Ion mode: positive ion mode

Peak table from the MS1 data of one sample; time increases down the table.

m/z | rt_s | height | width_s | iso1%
545.008 | 189 | 3.6e3 | 2 | 78
444.264 | 189 | 3.5e3 | 2 | -
573.507 | 189 | 3.0e3 | 2 | -
273.166 | 189 | 1.8e4 | 4 | -
713.686 | 189 | 1.2e4 | 2 | 116
545.253 | 189 | 4.6e3 | 2 | -
962.416 | 189 | 4.5e3 | 2 | -
889.836 | 189 | 3.4e3 | 3 | -
889.983 | 189 | 3.4e3 | 2 | -
717.845 | 189 | 3.3e3 | 3 | -
229.139 | 189 | 1.8e4 | 6 | 11
273.955 | 189 | 5.1e3 | 3 | -
573.303 | 189 | 3.1e3 | 2 | -
255.945 | 190 | 1.4e4 | 6 | -
173.080 | 190 | 4.9e3 | 3 | -
711.358 | 190 | 3.3e3 | 2 | -
229.142 | 190 | 1.5e4 | 6 | -
919.276 | 190 | 3.6e3 | 3 | -
301.071 | 190 | 3.4e3 | 10 | -
278.024 | 190 | 3.1e3 | 3 | -
919.130 | 190 | 3.9e3 | 3 | -
169.045 | 190 | 3.8e3 | 55 | -
918.989 | 190 | 3.8e3 | 3 | -
115.960 | 190 | 3.5e3 | 25 | -
256.958 | 190 | 3.3e3 | 2 | -
477.305 | 191 | 4.8e3 | 2 | -
521.803 | 191 | 4.2e3 | 2 | -
505.296 | 191 | 4.0e3 | 2 | 91
184.002 | 191 | 1.4e4 | 121 | -
257.975 | 192 | 4.8e3 | 5 | -
503.782 | 192 | 5.9e3 | 3 | -
199.187 | 192 | 5.0e3 | 123 | -
273.951 | 192 | 4.9e3 | 3 | -
188.069 | 192 | 4.2e3 | 4 | -
430.242 | 193 | 1.2e4 | 2 | 25
503.790 | 193 | 7.9e3 | 3 | -
503.539 | 193 | 7.5e3 | 2 | 59
639.792 | 193 | 3.3e3 | 2 | -
301.074 | 193 | 3.1e3 | 45 | -
255.942 | 193 | 1.3e4 | 6 | -
271.114 | 193 | 4.3e3 | 2 | -
112.978 | 194 | 1.6e4 | 114 | -
560.974 | 194 | 4.3e3 | 2 | 86
670.892 | 194 | 3.7e3 | 2 | -
177.951 | 194 | 5.7e3 | 95 | -
218.151 | 195 | 5.7e3 | 10 | -
689.904 | 195 | 3.9e3 | 2 | -
645.598 | 195 | 5.4e3 | 2 | -
645.844 | 195 | 4.4e3 | 2 | -
255.010 | 195 | 3.4e3 | 9 | -
126.994 | 195 | 4.9e3 | 2 | -
500.285 | 195 | 4.5e3 | 2 | 67
267.156 | 195 | 3.1e3 | 2 | -
428.557 | 196 | 5.1e3 | 2 | -
957.285 | 196 | 4.6e3 | 3 | -
956.998 | 196 | 4.0e3 | 3 | -
957.139 | 196 | 3.9e3 | 2 | -
696.166 | 196 | 3.7e3 | 3 | -
652.812 | 196 | 3.1e3 | 2 | -
644.328 | 196 | 3.0e3 | 2 | -
427.883 | 196 | 2.1e4 | 2 | 58
633.336 | 196 | 1.7e4 | 2 | 62
641.322 | 196 | 1.6e4 | 2 | 58
563.808 | 196 | 5.5e3 | 2 | 63
695.758 | 196 | 5.1e3 | 2 | -
440.531 | 196 | 4.1e3 | 1 | -
422.559 | 196 | 3.8e3 | 2 | -
660.295 | 196 | 3.6e3 | 2 | 71
259.199 | 196 | 2.1e4 | 3 | -
718.028 | 196 | 9.5e3 | 2 | 101
257.975 | 196 | 4.4e3 | 6 | -
760.402 | 196 | 4.4e3 | 3 | -
548.510 | 196 | 4.3e3 | 2 | -
282.903 | 196 | 3.5e3 | 6 | -
567.296 | 196 | 6.0e3 | 2 | 62
548.265 | 196 | 3.0e3 | 2 | 86
273.951 | 197 | 5.0e3 | 4 | -
554.281 | 197 | 3.7e3 | 3 | -
760.140 | 197 | 3.3e3 | 2 | -
553.780 | 197 | 1.2e4 | 3 | -
737.704 | 197 | 5.0e3 | 3 | 121
149.043 | 197 | 4.0e3 | 2 | -
256.168 | 197 | 3.4e3 | 2 | -
203.063 | 197 | 1.1e4 | 4 | -
553.527 | 197 | 8.9e3 | 2 | 71
272.933 | 197 | 8.1e3 | 9 | -
575.995 | 197 | 4.0e3 | 3 | 81
576.338 | 198 | 3.2e3 | 3 | -
299.108 | 198 | 2.3e4 | 2 | 14
741.704 | 198 | 5.3e3 | 2 | 45
742.375 | 198 | 3.8e3 | 2 | -
751.376 | 198 | 3.3e3 | 3 | -
218.148 | 199 | 4.8e3 | 2 | -
623.140 | 199 | 3.4e3 | 5 | -
666.857 | 199 | 3.2e3 | 2 | -
766.778 | 199 | 1.6e4 | 3 | -
285.131 | 199 | 1.5e4 | 2 | -
906.189 | 199 | 7.8e3 | 4 | -
857.975 | 199 | 5.7e3 | 3 | -
743.396 | 199 | 5.6e3 | 3 | 119
